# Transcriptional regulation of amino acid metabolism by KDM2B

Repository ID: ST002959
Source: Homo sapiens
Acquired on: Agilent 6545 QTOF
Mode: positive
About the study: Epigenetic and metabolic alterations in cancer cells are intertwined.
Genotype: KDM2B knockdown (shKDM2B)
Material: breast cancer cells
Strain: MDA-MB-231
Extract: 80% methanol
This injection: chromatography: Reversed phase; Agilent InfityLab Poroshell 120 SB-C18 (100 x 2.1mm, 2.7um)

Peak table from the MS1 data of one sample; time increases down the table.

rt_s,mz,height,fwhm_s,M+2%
76,344.9926,1.4e5,5,-
76,282.1178,1.0e6,5,-
77,229.1291,5.0e5,4,-
77,274.0170,4.9e5,3,-
77,181.0328,4.5e5,5,-
77,241.9699,2.8e5,4,-
77,233.0625,2.5e5,7,-
77,728.0445,2.2e5,5,-
78,103.0392,7.8e5,26,-
78,176.0400,6.2e5,4,-
78,489.1131,5.6e5,6,-
78,235.0917,5.2e5,5,-
78,315.1420,4.7e5,5,-
78,187.1259,4.0e5,10,-
78,246.1327,3.5e5,5,-
78,389.1790,3.2e5,3,-
78,212.0169,2.7e5,4,-
78,518.7191,2.5e5,5,-
78,257.0736,2.3e5,7,-
78,331.9753,2.1e5,3,-
78,229.9266,2.0e5,5,-
78,299.1165,1.8e5,5,-
78,576.6779,1.6e5,3,-
78,332.0943,1.3e6,7,-
78,338.8052,6.4e5,5,-
78,511.0955,4.7e5,4,-
78,426.0071,4.6e5,9,-
78,404.0250,4.3e5,6,-
78,354.0764,3.7e5,5,-
78,370.7401,3.2e5,6,-
78,578.7233,2.7e5,3,-
78,330.7522,2.6e5,5,-
78,452.0525,2.6e5,3,-
78,447.9884,2.5e5,5,-
78,227.0633,2.3e5,3,-
78,186.9113,2.3e5,3,-
78,356.7761,1.9e5,5,-
78,533.0781,1.6e5,5,-
79,284.0788,3.0e5,3,-
79,364.0372,2.8e5,5,-
